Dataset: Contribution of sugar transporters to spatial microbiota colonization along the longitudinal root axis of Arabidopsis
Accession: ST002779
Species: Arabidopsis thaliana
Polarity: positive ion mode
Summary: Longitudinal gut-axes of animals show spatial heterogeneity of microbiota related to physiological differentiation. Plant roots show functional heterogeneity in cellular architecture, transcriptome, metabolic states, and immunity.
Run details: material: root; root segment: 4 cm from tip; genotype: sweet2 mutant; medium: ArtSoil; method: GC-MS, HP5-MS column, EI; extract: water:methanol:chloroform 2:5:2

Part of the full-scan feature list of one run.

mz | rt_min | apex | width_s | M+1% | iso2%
95.1 | 17.05 | 3.1e4 | 2 | - | -
98.1 | 17.05 | 2.7e4 | 2 | - | -
81.1 | 17.05 | 2.5e4 | 2 | - | -
134.0 | 17.05 | 2.2e4 | 2 | - | -
341.3 | 17.06 | 8.8e5 | 2 | 27 | 7
356.3 | 17.06 | 1.2e5 | 2 | 29 | 8
201.1 | 17.06 | 9.7e4 | 1 | - | -
313.2 | 17.06 | 5.5e4 | 1 | 27 | -
297.3 | 17.06 | 5.0e4 | 1 | 24 | -
97.1 | 17.06 | 3.4e4 | 2 | - | -
187.1 | 17.06 | 3.1e4 | 2 | - | -
159.1 | 17.06 | 2.8e4 | 2 | 17 | 7
143.0 | 17.06 | 2.3e4 | 1 | - | -
111.1 | 17.06 | 2.0e4 | 1 | - | -
202.1 | 17.08 | 5.4e4 | 2 | 24 | 15
299.1 | 17.10 | 4.4e4 | 2 | - | -
227.0 | 17.10 | 3.7e4 | 2 | 21 | -
315.1 | 17.10 | 2.8e4 | 2 | 26 | 28
211.0 | 17.10 | 2.4e4 | 2 | 15 | -
243.1 | 17.10 | 2.3e4 | 3 | - | -
414.2 | 17.12 | 1.8e5 | 2 | 35 | 16
242.1 | 17.12 | 5.3e4 | 1 | - | -
156.1 | 17.12 | 3.4e4 | 2 | 20 | 9
183.1 | 17.12 | 2.6e4 | 1 | 20 | -
325.1 | 17.12 | 2.4e4 | 2 | 33 | -
128.1 | 17.12 | 2.4e4 | 1 | - | -
333.1 | 17.20 | 3.6e4 | 2 | - | -
147.0 | 17.29 | 1.3e5 | 2 | 17 | 9
73.1 | 17.29 | 1.2e5 | 2 | 9 | -
207.0 | 17.29 | 6.0e4 | 2 | 20 | 13
295.1 | 17.29 | 3.4e4 | 2 | 31 | 20
429.1 | 17.29 | 1.8e5 | 2 | 42 | -
355.1 | 17.29 | 1.8e5 | 2 | 37 | 23
221.1 | 17.29 | 1.3e5 | 2 | 23 | 13
281.0 | 17.29 | 1.0e5 | 2 | 29 | 17
431.1 | 17.29 | 5.5e4 | 2 | 32 | 11
341.0 | 17.29 | 4.1e4 | 2 | 34 | 22
415.1 | 17.29 | 2.0e4 | 2 | 40 | 25
218.1 | 17.38 | 2.0e4 | 2 | 22 | 12
315.1 | 17.83 | 2.0e4 | 2 | 26 | 13
